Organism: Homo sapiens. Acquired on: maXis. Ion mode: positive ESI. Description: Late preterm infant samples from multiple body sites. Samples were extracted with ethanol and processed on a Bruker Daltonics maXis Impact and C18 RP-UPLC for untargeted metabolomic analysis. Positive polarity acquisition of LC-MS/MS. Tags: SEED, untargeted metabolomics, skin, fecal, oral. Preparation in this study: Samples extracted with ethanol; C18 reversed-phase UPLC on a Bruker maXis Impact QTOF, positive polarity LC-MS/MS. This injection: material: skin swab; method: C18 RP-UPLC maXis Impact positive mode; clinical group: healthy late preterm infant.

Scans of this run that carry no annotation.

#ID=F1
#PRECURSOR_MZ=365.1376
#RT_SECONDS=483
     mass   Abund %
===================
 365.1371       100
 243.0979         6

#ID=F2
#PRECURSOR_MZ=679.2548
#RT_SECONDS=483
     mass   Abund %
===================
 677.4836        55
 367.1424         2
 366.1399        26
 365.1367       100
 338.1104        12
 337.1053        57

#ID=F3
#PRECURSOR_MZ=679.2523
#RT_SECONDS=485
     mass   Abund %
===================
 677.4827        43
 367.1438         3
 366.1417        17
 365.1374       100
 338.1107        10
 337.1055        50

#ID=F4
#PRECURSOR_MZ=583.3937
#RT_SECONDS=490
     mass   Abund %
===================
 583.3943       100
 581.3981         5
 581.3608         3
 580.4292         3
 580.3351         3
 558.0115         5
 483.3735         4
 337.1100         4
 267.1574         5

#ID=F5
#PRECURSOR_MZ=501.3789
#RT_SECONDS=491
     mass   Abund %
===================
 501.3776       100
 499.3562         3
 261.1107         2

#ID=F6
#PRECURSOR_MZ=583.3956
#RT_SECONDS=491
     mass   Abund %
===================
 583.3955       100
 580.3755         4
 558.0167        10
 505.3428         4
 483.3763         6
 375.1226         6
 319.0581         7
 264.9980         6
 263.9994        20
 262.9939        46
 244.9848        13
 236.0021         6
 234.9995        20
 227.1271         6
 219.0061         6
 180.9919        23
 163.9828         6
 152.9922         5

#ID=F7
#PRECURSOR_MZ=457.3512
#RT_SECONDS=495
     mass   Abund %
===================
 457.3516       100
 455.3550         6
 437.3421         6
 199.0231        13
 149.0593         7
 109.1022         6

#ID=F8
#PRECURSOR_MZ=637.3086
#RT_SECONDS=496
     mass   Abund %
===================
 637.3087        38
 583.2551         5
 582.2491        34
 581.2444       100
 527.1893         2
 526.1871         9
 525.1819        28
 469.1176         6
 394.0905         7
 393.0871        36
 338.0307         4
 337.0253        27
 239.0480         5
 189.1654         2
 147.1172         7

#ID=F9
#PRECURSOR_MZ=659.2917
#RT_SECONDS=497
     mass   Abund %
===================
 659.2906       100
 657.4598        12
 639.3132         3
 638.3011         2
 637.3113         1
 583.2564         2

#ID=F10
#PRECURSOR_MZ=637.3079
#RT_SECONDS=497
     mass   Abund %
===================
 637.3090        38
 583.2504         5
 582.2493        30
 581.2454       100
 526.1879        11
 525.1829        34
 469.1216         6
 394.0918         7
 393.0885        38
 338.0276         4
 337.1062         2
 337.0254        30
 295.1102         2
 239.0481         4
 147.1169         8

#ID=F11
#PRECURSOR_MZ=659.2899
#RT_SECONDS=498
     mass   Abund %
===================
 659.2903       100
 657.4581        14
 337.1084         4

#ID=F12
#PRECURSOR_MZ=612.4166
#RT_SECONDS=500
     mass   Abund %
===================
 612.4160       100
 610.4155         2
 609.4112         3
 609.3396         4
 389.1700         2
 337.1031         2
 315.0959         3
 283.2631         4
 269.1360         4

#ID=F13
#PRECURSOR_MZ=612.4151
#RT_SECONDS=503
     mass   Abund %
===================
 612.4148       100
 610.4741         2
 610.4146         2
 610.3452         2
 609.9100         2
 609.4158         5
 609.3064         2
 337.1029         2
 331.0949         2
 317.1723         2
 315.0950         5
 269.1382         2

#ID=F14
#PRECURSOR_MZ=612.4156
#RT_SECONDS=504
     mass   Abund %
===================
 612.4172       100
 610.4236         3
 610.3884         3
 609.4253         7
 609.3832         4
 317.1739         2
 269.1403         3
 189.1665         2

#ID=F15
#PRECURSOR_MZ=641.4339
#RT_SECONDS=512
     mass   Abund %
===================
 641.4362       100
 639.3984         3
 638.4427         2
 337.1041         7
 326.1989         3
 325.1982         8

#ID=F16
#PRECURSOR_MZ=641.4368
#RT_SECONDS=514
     mass   Abund %
===================
 641.4354       100
 639.4278         2
 638.4199         2
 337.1012         3
 325.1967         3
 305.1547         2

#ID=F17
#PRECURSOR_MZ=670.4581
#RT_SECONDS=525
     mass   Abund %
===================
 670.4561       100
 668.4775         3
 668.4294         3
 667.5142         6
 667.4056         4
 365.1403         2

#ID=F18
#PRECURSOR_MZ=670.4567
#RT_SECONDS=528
     mass   Abund %
===================
 670.4575       100
 668.5211         2
 668.4346         2
 667.4970         2
 667.4050         2
 622.4202         1
 505.3323         1
 447.2936         1
 407.2081         1
 389.2554         2
 365.1356         2
 117.0934         1

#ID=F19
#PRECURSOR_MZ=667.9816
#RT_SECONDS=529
     mass   Abund %
===================
 666.4138        59
 665.4676       100
 665.4097        77
 664.4579        75
 505.3382        46
 447.2910        59
 389.2526        57
 325.2095        55
 175.1346        65
 117.0895        57

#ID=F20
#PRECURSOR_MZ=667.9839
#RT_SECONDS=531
     mass   Abund %
===================
 665.4816       100
 664.4677        39
 505.3413        47
 365.1359        35
 117.0948        45

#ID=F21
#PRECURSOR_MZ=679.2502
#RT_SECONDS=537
     mass   Abund %
===================
 677.4216         2
 367.1454         4
 366.1409        26
 365.1374       100
 338.1090        10
 337.1047        44
 175.1306         2
 157.1218         2
 117.0912         3

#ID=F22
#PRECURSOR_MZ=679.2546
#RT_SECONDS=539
     mass   Abund %
===================
 677.4564         3
 367.1449         4
 366.1411        23
 365.1359       100
 338.1086         9
 337.1057        53
 175.1309         3
 157.1201         2
 117.0906         5
 108.0862         5
  99.0816         4

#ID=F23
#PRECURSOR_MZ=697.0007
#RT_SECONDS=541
     mass   Abund %
===================
 695.4667        55
 694.4644        85
 694.4222        37
 693.4532       100
 621.4189        48
 563.3847        41
 506.3416        36
 505.3393        30
 447.2930        54
 390.2610        26
 389.2507        59
 337.1022        52
 331.2114        26
 186.1203        36
 175.1324        28
 157.1241        27

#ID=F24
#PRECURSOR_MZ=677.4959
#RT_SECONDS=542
     mass   Abund %
===================
 675.4758         2
 367.1464         2
 366.1399        17
 365.1363       100
 338.1060         8
 337.1050        47
 175.1317         3
 157.1245         3
 117.0927         8
 108.0836         3

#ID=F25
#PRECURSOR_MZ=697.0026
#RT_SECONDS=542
     mass   Abund %
===================
 695.4871        13
 694.4604        39
 693.4454        30
 679.4755        13
 665.6019        33
 563.3719        15
 505.3369        25
 447.2991        16
 401.3497        41
 389.2541        16
 384.3279       100
 337.1056        22
 233.1737        13
 157.1021        14
 117.0887        13

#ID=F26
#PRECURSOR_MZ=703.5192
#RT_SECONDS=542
     mass   Abund %
===================
 701.5160        17
 700.9827        17
 700.4827        58
 699.9794       100
 699.4775        10
 667.6039         4
 666.6031        13
 665.5995        23
 402.3565        11
 401.3535        28
 386.3340         5
 385.3290        15
 384.3263        68
 366.1377         4
 365.1367        20
 355.2977         5
 175.1333         5
 105.0707         4

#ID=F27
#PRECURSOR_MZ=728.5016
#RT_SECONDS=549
     mass   Abund %
===================
 728.4980       100
 726.8331         7
 726.5004        14
 726.1656        33
 725.8333        41
 725.4962        36
 725.4058         2
 724.9504         2
 679.4647         2
 505.3341         2
 447.2931         2
 337.1079         2
 332.2164         1
 233.1738         2
 186.1270         2
 175.1329         2
 157.1038         2
 117.0915         2

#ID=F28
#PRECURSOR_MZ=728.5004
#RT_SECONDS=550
     mass   Abund %
===================
 728.4996       100
 726.8353         4
 726.5056        14
 726.1668        25
 726.0419         1
 725.8322        40
 725.5994         2
 725.4949        22
 724.9754         2
 679.4648         1
 563.3853         3
 447.2860         2
 389.2466         2
 371.2419         1
 175.1319         2
 157.1009         2
 117.0889         3

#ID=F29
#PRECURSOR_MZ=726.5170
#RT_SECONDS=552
     mass   Abund %
===================
 724.9673        35
 724.4644        59
 724.4003        27
 723.6016        41
 723.4008        38
 679.4595        81
 621.4193        56
 563.3828        48
 505.3328        81
 447.2923       100
 429.2820        32
 423.3655        27
 409.2637        32
 389.2505        73
 351.2120        30
 186.1237        46
 175.1348        30
 115.0752        29

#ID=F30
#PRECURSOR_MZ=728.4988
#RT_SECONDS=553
     mass   Abund %
===================
 728.4988       100
 726.8422         3
 726.5001         7
 726.4327         1
 726.1653        13
 725.8325        19
 725.4969        12
 621.4222         1
 563.3815         1
 505.3389         2
 448.2939         1
 447.2935         2
 389.2518         1
 337.1047         4
 186.1248         1
 175.1336         1
 157.1071         1
  99.0830         1
